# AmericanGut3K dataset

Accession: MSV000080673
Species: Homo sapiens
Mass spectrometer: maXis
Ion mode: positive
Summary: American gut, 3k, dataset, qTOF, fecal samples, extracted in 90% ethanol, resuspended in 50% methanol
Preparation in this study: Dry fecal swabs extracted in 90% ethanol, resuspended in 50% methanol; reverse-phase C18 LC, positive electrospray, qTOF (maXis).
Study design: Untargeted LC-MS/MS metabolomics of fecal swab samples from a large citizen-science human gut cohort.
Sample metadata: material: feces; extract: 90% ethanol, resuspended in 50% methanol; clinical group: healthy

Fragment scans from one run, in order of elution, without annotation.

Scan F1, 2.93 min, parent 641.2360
strong (>30%): 641.2374
medium (5-30%): 602.0245
weak (<5%): 300.0232 301.0995 321.1603 364.1076 383.1325 446.5445 588.9597 601.1766 601.7756 622.0339 626.6863 638.2453

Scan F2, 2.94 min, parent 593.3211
strong (>30%): 89.0583 103.0375 133.0849 177.1106 539.2675 591.3580 593.3255
medium (5-30%): 87.0428 191.0879 221.1362 235.1167 481.2637 575.2898 576.2949

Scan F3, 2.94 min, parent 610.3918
strong (>30%): 591.3577 608.3851
medium (5-30%): 89.0580 133.0850 177.1109 592.3606 610.3947
weak (<5%): 134.0887 175.0946 221.1387 309.1905 353.2158 441.2675 593.3666

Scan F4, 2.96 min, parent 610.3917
strong (>30%): 133.0848 591.3583 608.3854
medium (5-30%): 87.0419 89.0589 177.1111 592.3610 610.3850
weak (<5%): 221.1364 265.1606 547.3300 591.2583 593.3690 608.2928

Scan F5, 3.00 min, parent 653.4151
strong (>30%): 89.0585 133.0852 635.3848 636.3829 653.4156
medium (5-30%): 134.0858 177.1114 221.1364 637.3979
weak (<5%): 87.0460 265.1660 309.1940 327.1922 573.3480

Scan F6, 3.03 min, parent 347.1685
strong (>30%): 347.1678
weak (<5%): 103.0764 133.0870 146.0267 166.0897 173.0797 178.1176 183.8435 192.0250 211.1258 221.0749 228.0942 312.8564 345.1704

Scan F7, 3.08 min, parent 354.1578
strong (>30%): 354.1562
weak (<5%): 89.0579 103.0364 146.0373 157.0308 188.0680 195.0924 205.0648 207.0520 233.0637 249.0906 323.6836 352.1529 352.6503

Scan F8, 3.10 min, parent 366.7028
strong (>30%): 89.0598 103.0363 166.0888 173.0788 188.1023 195.0917 210.1169
medium (5-30%): 133.0831 168.0500 177.1090 203.0736 232.1287 335.1885 358.1888

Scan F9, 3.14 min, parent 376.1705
strong (>30%): 376.1714
medium (5-30%): 103.0368
weak (<5%): 87.0423 89.0589 90.0626 133.0847 151.0643 155.0979 173.0795 177.1101 195.0934 217.1041 261.1285 265.1650

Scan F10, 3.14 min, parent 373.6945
strong (>30%): 89.0587 103.0375 133.0846 144.0746 151.0648 166.0885 173.0788 195.0924 217.1052
medium (5-30%): 168.0526 177.1112 188.1003 225.0880 239.1176

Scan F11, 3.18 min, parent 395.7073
strong (>30%): 89.0584 103.0375 133.0848
medium (5-30%): 87.0422 103.0737 144.0759 151.0639 173.0806 177.1098 188.1024 195.0916 217.1061 239.1180 261.1329

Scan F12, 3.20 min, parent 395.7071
strong (>30%): 89.0585 103.0373 133.0848 195.0921
medium (5-30%): 87.0426 103.0735 151.0655 166.0898 168.0525 173.0787 177.1080 188.1025 217.1060 239.1166

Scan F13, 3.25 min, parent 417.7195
strong (>30%): 89.0589 103.0376 133.0841 173.0799 195.0923 217.1060 239.1177
medium (5-30%): 87.0424 103.0734 144.0781 147.0633 151.0656 177.1108 261.1302

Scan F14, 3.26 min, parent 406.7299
strong (>30%): 89.0578 103.0381 133.0852 177.1110
medium (5-30%): 87.0416 102.0668 103.0728 155.0959 173.0779 175.0944 195.0908 199.1247 250.1371 279.1456

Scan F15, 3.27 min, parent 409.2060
strong (>30%): 103.0373 195.0914
medium (5-30%): 87.0423 89.0594 103.0731 131.0684 133.0867 147.0609 151.0641 173.0792 177.1109 217.1076 239.1188 407.1860

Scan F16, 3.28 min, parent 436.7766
strong (>30%): 89.0583 103.0379 133.0852 177.1120 195.0916 435.2203
medium (5-30%): 87.0421 102.0667 144.0773 173.0794 199.1250 210.1127 221.1383 265.1610

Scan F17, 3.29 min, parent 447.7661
strong (>30%): 89.0581 133.0840 166.0893 177.1105 188.1034 439.2559 439.7534
medium (5-30%): 103.0371 144.0780 210.1141 221.1368 232.1310 254.1417 428.2644

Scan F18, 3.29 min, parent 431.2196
strong (>30%): 103.0374
medium (5-30%): 87.0428 89.0578 103.0728 133.0851 147.0628 151.0663 173.0786 177.1098 195.0931 217.1057 239.1183 261.1354 424.2358

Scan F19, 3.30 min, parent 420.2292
strong (>30%): 103.0375 133.0848 177.1107
medium (5-30%): 87.0424 89.0584 102.0661 124.0800 131.0699 146.0925 147.0650 162.0870 168.1062 190.1183 221.1351

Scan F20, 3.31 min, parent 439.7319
strong (>30%): 89.0589 103.0376 103.0743 133.0852 195.0919 217.1051 239.1181
medium (5-30%): 151.0637 173.0767 177.1097 235.1166 261.1355 283.1437 431.2192

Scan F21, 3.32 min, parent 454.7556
strong (>30%): 89.0583 103.0397 133.0840 151.0660 166.0884 232.1283 283.1407 446.2356 446.7428 453.1809
medium (5-30%): 188.1037 210.1130 217.1062 298.1643

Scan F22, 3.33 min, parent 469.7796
strong (>30%): 89.0577 133.0853 177.1110 188.1037 210.1143 232.1282 461.2679 461.7692
medium (5-30%): 144.0785 166.0892 254.1412 265.1642 276.1552 458.7911

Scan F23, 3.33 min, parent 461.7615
strong (>30%): 89.0582 103.0377 133.0853 177.1113 188.1007 195.0899 239.1172
medium (5-30%): 144.0750 166.0904 173.0780 210.1164 217.1046 221.1385 261.1322

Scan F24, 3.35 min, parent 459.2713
strong (>30%): 89.0580 103.0377 133.0849
medium (5-30%): 147.0646 155.0988 166.0898 177.1113 195.0938 217.1042 221.1359 239.1174 261.1342 305.1589 457.2368

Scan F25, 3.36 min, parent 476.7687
strong (>30%): 89.0584 103.0385 133.0854 188.1015 239.1231 468.2636
medium (5-30%): 87.0425 177.1176 210.1131 221.1386 232.1288 254.1441 468.7657 475.2253

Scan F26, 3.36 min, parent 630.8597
strong (>30%): 89.0599 133.0871 305.1571 481.2595 622.3496 622.8525 630.8600
medium (5-30%): 177.1133 349.1880 393.2089 437.2351 611.3546 620.3697 623.8535

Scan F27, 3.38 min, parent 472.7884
strong (>30%): 89.0585 103.0383 133.0849 155.0983 177.1124
medium (5-30%): 80.0550 87.0424 102.0668 124.0827 134.0876 175.0971 191.0900 221.1395 243.1506

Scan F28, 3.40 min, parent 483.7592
strong (>30%): 89.0582 103.0371 133.0845
medium (5-30%): 87.0427 147.0654 163.0950 173.0787 177.1117 195.0936 217.1049 239.1188 261.1333 283.1440 483.7588

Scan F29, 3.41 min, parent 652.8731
strong (>30%): 89.0585 133.0845 177.1112 644.3610 644.8616
medium (5-30%): 87.0429 134.0868 175.0984 239.1485 393.2180 437.2319 481.2663 633.3710 641.8834

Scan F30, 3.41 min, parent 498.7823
strong (>30%): 89.0586 103.0372 133.0848 221.1335 261.1317 490.2672 497.1917 497.2296
medium (5-30%): 87.0417 217.1072 487.7968 488.2953 490.7756 491.2713

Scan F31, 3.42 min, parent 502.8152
strong (>30%): 89.0581 133.0845 177.1114 501.2629
medium (5-30%): 103.0376 144.0781 155.0994 166.0900 188.1019 199.1235 210.1132 221.1390 232.1310 265.1657

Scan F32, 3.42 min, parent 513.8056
strong (>30%): 89.0581 133.0834 177.1131 210.1167 221.1358 254.1418 505.2942 505.7989 513.7997
medium (5-30%): 144.0762 166.0882 188.1017 494.2950 502.8107

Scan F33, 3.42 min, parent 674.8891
strong (>30%): 89.0578 133.0845 655.3758 666.3817 666.8786 667.3761 674.8879
medium (5-30%): 177.1074 287.1533 437.2305 481.2641 656.3906 663.8931 664.4018

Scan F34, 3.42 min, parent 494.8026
strong (>30%): 89.0592 103.0375 133.0851 177.1104
medium (5-30%): 80.0538 87.0425 103.0741 124.0786 147.0623 155.0997 199.1260 221.1359 239.1196 265.1668

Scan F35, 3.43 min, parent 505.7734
strong (>30%): 89.0587 103.0375 133.0849 173.0787 177.1107 195.0920 217.1072 505.7731
medium (5-30%): 144.0776 147.0634 188.1035 239.1200 261.1318 497.2592

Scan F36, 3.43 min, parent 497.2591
strong (>30%): 89.0580 103.0379 133.0850 177.1114 195.0939
medium (5-30%): 104.0774 121.0838 147.0635 173.0764 217.1067 221.1418 235.1140 239.1214 261.1294

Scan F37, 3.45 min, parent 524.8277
strong (>30%): 89.0583 133.0847 177.1115 523.2731
medium (5-30%): 87.0415 134.0885 155.0993 188.1019 199.1256 210.1150 221.1385 243.1498 254.1409 265.1665

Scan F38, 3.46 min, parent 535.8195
strong (>30%): 89.0585 133.0837 144.0747 166.0890 188.1030 527.3076 527.8013 535.8164
medium (5-30%): 210.1131 232.1307 254.1405 524.8242 525.8324 527.2642

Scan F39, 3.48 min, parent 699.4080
strong (>30%): 89.0582 133.0837 177.1110 696.3647 696.9006 697.3960
medium (5-30%): 221.1424 239.1497 287.1467 688.3773 688.4059 688.8802 689.4031 697.8940

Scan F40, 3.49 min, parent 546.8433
strong (>30%): 89.0579 133.0845 177.1126 545.2856
medium (5-30%): 87.0429 103.0369 166.0886 188.1020 221.1372 232.1288 243.1526 254.1482 353.2173 546.8422

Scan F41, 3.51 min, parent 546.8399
strong (>30%): 89.0583 103.0379 133.0851 177.1100 221.1381
medium (5-30%): 87.0424 155.0981 166.0892 188.1031 199.1246 235.1163 243.1481 538.3313 545.2835

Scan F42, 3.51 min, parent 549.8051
strong (>30%): 89.0583 103.0375 133.0838 177.1112 221.1388 232.1298 549.7983
medium (5-30%): 87.0442 131.0694 144.0733 166.0884 195.0954 524.2770 547.3275

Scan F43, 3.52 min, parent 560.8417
strong (>30%): 89.0581 133.0843 177.1127 221.1389
medium (5-30%): 80.0528 87.0427 90.0611 102.0661 155.0963 175.0962 199.1246 243.1499 265.1649 266.1673

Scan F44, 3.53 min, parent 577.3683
strong (>30%): 89.0580 133.0857 166.0901 177.1135 188.0985 232.1293 568.8436 569.3508 571.3289
medium (5-30%): 210.1149 221.1295 254.1407 575.2980 577.3632

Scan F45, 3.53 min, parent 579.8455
strong (>30%): 89.0583 133.0851 144.0762 177.1086 569.3542 571.3300
medium (5-30%): 107.0674 221.1356 232.1245 298.1687 568.8484 571.8336 572.3414 577.3644

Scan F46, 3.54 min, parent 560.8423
strong (>30%): 80.0558 89.0584 103.0379 124.0803 133.0841 146.0927 155.1003 177.1110 199.1242 221.1354
medium (5-30%): 173.0839 239.1214 239.1441 243.1471

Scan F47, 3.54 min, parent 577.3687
strong (>30%): 89.0591 133.0849 177.1112 571.3298 571.8370 574.2903 574.7851 575.3009
medium (5-30%): 103.0374 124.0782 144.0766 221.1365 569.3594 575.7941

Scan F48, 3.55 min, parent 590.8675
strong (>30%): 89.0585 133.0850 177.1133 589.3144
medium (5-30%): 87.0426 134.0862 166.0935 188.1029 199.1254 221.1378 243.1514 254.1414 582.3598 590.8752

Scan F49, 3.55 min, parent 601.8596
strong (>30%): 89.0580 133.0845 177.1124 232.1288 590.8615 591.3673 593.3495 601.8611
medium (5-30%): 144.0750 221.1349 243.1521 298.1690 582.3553 599.3846

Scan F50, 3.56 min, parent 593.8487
strong (>30%): 89.0585 133.0848 177.1124 221.1380
medium (5-30%): 131.0706 166.0898 188.1040 199.1240 210.1172 232.1277 243.1512 265.1652 309.1905 582.3585

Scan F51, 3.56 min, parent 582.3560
strong (>30%): 89.0580 133.0845 177.1109
medium (5-30%): 117.0907 124.0807 146.0920 155.0981 166.0861 168.1078 199.1236 221.1378 243.1487 265.1628 579.8464

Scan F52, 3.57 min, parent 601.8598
strong (>30%): 89.0590 133.0850 177.1095 593.3416 601.8542
medium (5-30%): 134.0891 210.1151 221.1355 582.3450 590.8605 591.3659 594.3495 599.3856 599.8799

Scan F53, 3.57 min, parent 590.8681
strong (>30%): 89.0587 133.0849 177.1096 232.1303 589.3140
medium (5-30%): 102.0658 134.0857 166.0916 188.1037 221.1363 265.1619 582.3448 582.8544 590.8615

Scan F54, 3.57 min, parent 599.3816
strong (>30%): 89.0580 133.0849 177.1105 590.8660 593.8497 596.3043 596.8065 597.3075
medium (5-30%): 103.0362 188.1020 221.1366 591.3746 593.3456 599.3784

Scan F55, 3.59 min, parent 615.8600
strong (>30%): 89.0580 133.0842 177.1119
medium (5-30%): 87.0442 131.0721 188.1012 199.1258 210.1169 221.1407 232.1288 612.3422 612.8865 613.3810 615.8607

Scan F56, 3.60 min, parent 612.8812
strong (>30%): 89.0582 133.0849 177.1100 188.1012 221.1408 611.3277 612.8804
medium (5-30%): 103.0391 166.0864 188.1207 265.1609 276.1541 468.2444 610.3594

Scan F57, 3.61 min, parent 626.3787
strong (>30%): 623.0325
medium (5-30%): 89.0581 133.0851 177.1109 221.1369 243.1540 245.9351 265.1625 622.0342 623.8741 624.0351
weak (<5%): 102.0678 199.1243 624.3669

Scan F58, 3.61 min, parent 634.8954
strong (>30%): 89.0584 133.0856 177.1095 633.3427
medium (5-30%): 155.0971 188.1043 210.1143 221.1350 265.1617 317.7065 361.7365 631.8668 632.3831 634.8898

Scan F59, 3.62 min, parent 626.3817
strong (>30%): 623.0330
medium (5-30%): 89.0576 133.0842 177.1123 199.1245 221.1394 243.1522 622.0276 624.0318
weak (<5%): 265.1644 331.9521 476.9944 559.0171 624.3718

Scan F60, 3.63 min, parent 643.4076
strong (>30%): 89.0582 103.0405 133.0843 177.1112 221.1399 634.8991 635.3954 637.3790 637.8759 640.8204 641.3369 643.4033
medium (5-30%): 131.0704 451.7270

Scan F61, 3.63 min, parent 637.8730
strong (>30%): 89.0576 133.0841 144.0774 177.1125
medium (5-30%): 166.0882 178.1129 210.1148 221.1347 243.1504 475.6720 626.8621 634.9003 635.3752 635.8992

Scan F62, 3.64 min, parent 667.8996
strong (>30%): 89.0593 133.0845 177.1124 659.3837 665.4306 665.9263 667.8998
medium (5-30%): 131.0712 155.0995 193.0475 221.1362 656.9028 659.8741 665.3564

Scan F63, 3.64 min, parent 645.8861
strong (>30%): 89.0584 133.0844 644.0166 645.8924
medium (5-30%): 102.0672 124.0805 155.0963 177.1130 199.1207 221.1366 265.1632 309.1940 643.4047 643.9138

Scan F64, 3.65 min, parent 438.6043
strong (>30%): 89.0581 133.0859 155.0982
medium (5-30%): 102.0686 144.0752 146.0922 175.0910 177.1152 188.0976 199.1252 210.1157 265.1618 349.1774 432.2218

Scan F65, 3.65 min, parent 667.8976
strong (>30%): 89.0575 133.0851 177.1113 221.1357 665.4250 667.8956
medium (5-30%): 265.1622 295.6955 309.1957 656.9133 657.4009 659.3956 665.9271 666.3630

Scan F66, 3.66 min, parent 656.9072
strong (>30%): 89.0596 133.0847 655.3521
medium (5-30%): 131.0713 134.0907 175.0976 177.1098 199.1236 232.1343 243.1472 317.7014 472.5364 607.3172 653.8712

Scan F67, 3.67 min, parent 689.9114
strong (>30%): 89.0581 133.0853 689.9177
medium (5-30%): 91.0634 124.0805 177.1132 188.1016 210.1155 678.9219 679.4153 681.4016 681.8892 687.4527 687.9495

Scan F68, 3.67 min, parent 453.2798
strong (>30%): 87.0450 89.0584 133.0848 144.0800 177.1106
medium (5-30%): 90.0646 102.0668 124.0808 134.0914 166.0901 188.0983 210.1159 254.1394 293.8688

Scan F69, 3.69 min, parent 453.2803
strong (>30%): 89.0588 133.0842 155.0973 177.1073
medium (5-30%): 87.0412 166.0894 179.0207 182.0962 221.1308 232.1292 239.1250 301.8457 433.6979 435.2630

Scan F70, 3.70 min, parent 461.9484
strong (>30%): 89.0588 133.0839 155.0969 177.1117
medium (5-30%): 80.0518 87.0419 90.0614 102.0661 124.0784 144.0766 146.0947 168.1090 199.1265 221.1365

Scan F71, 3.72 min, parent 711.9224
strong (>30%): 89.0579 133.0832 155.0929 177.1100 700.9301 709.4552 709.9527 711.9214
medium (5-30%): 146.0942 243.1509 265.1758 309.1915 698.5744 708.4666

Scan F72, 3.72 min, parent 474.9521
strong (>30%): 89.0579 102.0647 133.0842 177.1097
medium (5-30%): 87.0413 124.0784 134.0891 146.0929 155.0970 166.0889 199.1230 232.1323 265.1644 371.2284

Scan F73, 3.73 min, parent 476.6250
strong (>30%): 80.0545 89.0588 124.0824 133.0845 155.0978 177.1138 199.1247
medium (5-30%): 87.0413 102.0679 131.0674 146.0921 168.1038 221.1312 239.1507

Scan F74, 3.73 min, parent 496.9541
strong (>30%): 89.0580 133.0855 144.0751 177.1111 188.1019
medium (5-30%): 87.0419 124.0789 166.0924 210.1264 232.1343 265.1641 396.3243 414.3351 494.3161

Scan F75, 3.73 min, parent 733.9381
strong (>30%): 89.0605 722.9453 731.4653 733.9373
medium (5-30%): 92.9416 131.0680 133.0825 357.0789 368.1613 485.7711 556.4620 723.4567 725.9277 731.9753

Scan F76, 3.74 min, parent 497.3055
strong (>30%): 89.0583 133.0844 177.1105
medium (5-30%): 80.0524 124.0780 144.0749 146.0943 155.0987 166.0893 188.1015 199.1258 221.1343 243.1479 265.1641

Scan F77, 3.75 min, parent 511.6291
strong (>30%): 89.0581 133.0838 144.0747 177.1101 221.1380 254.1400 504.3133
medium (5-30%): 166.0951 188.0930 210.1155 215.1286 232.1268 265.1394 272.8271

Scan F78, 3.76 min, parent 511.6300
strong (>30%): 89.0581 133.0832 144.0764 177.1095 188.1035 221.1401
medium (5-30%): 102.0681 155.0980 166.0868 199.1252 232.1313 265.1436 276.1497 505.9585

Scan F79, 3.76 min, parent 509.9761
strong (>30%): 89.0588 133.0845 166.0909 177.1108 221.1392
medium (5-30%): 102.0679 103.0713 124.0844 146.0908 168.1095 188.0997 199.1176 232.1326 506.2793

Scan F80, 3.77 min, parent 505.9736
strong (>30%): 89.0586 102.0670 124.0801 133.0849 146.0927 155.0976 177.1105 221.1376
medium (5-30%): 80.0543 131.0690 134.0860 142.0932 166.0895 199.1248

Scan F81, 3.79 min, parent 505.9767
strong (>30%): 89.0581 102.0670 124.0794 133.0852 177.1116
medium (5-30%): 80.0529 87.0423 103.0378 134.0876 146.0948 155.0968 199.1241 221.1366 265.1581

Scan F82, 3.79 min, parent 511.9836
strong (>30%): 89.0580 124.0802 133.0851
medium (5-30%): 80.0541 102.0666 117.0930 146.0948 155.0994 166.0925 168.1056 177.0934 177.1101 215.1214 265.1529

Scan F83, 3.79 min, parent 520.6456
strong (>30%): 89.0581 133.0849 177.1096
medium (5-30%): 80.0522 87.0418 102.0661 103.0392 131.0669 144.0775 146.0935 155.1006 168.1028 199.1226 221.1339

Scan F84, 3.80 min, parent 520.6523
strong (>30%): 89.0585 124.0789 133.0849 155.0973 177.1102
medium (5-30%): 80.0540 102.0668 146.0907 166.0889 175.0921 199.1235 210.1194 221.1345 265.1667

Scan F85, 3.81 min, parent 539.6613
strong (>30%): 89.0584 133.0827 177.1124
medium (5-30%): 87.0424 124.0781 144.0742 155.0985 166.0882 188.0982 210.1156 221.1344 232.1260 265.1732 276.1521

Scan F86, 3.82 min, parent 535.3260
strong (>30%): 89.0582 102.0667 124.0805 133.0843 155.0982 177.1109
medium (5-30%): 80.0529 87.0413 146.0928 164.1037 166.0915 199.1246 210.1157 221.1384

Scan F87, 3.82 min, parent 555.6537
strong (>30%): 89.0583 133.0843 177.1117
medium (5-30%): 103.0370 144.0756 188.1004 210.1157 221.1292 243.1444 254.1415 265.1702 549.9760 550.3145 552.8244

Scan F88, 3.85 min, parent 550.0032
strong (>30%): 89.0589 133.0843 177.1108 221.1376
medium (5-30%): 87.0421 102.0663 124.0809 131.0691 155.0965 188.0988 199.1249 210.1169 265.1674 371.2332

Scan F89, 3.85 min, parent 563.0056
strong (>30%): 89.0567 133.0839
medium (5-30%): 80.0539 103.0358 144.0817 164.1025 166.0898 177.1125 199.1249 221.1361 244.1358 265.1641 305.1623 560.3046

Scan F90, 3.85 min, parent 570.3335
strong (>30%): 89.0582 133.0838 177.1105
medium (5-30%): 80.0546 87.0447 124.0812 166.0906 188.1047 199.1255 221.1361 254.1450 265.1501 266.1668 276.1554

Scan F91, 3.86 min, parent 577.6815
strong (>30%): 89.0580 133.0849 177.1115
medium (5-30%): 117.0915 121.0249 124.0738 166.0897 221.1388 276.1648 309.1740 358.1731 437.2303 575.3306 576.0007
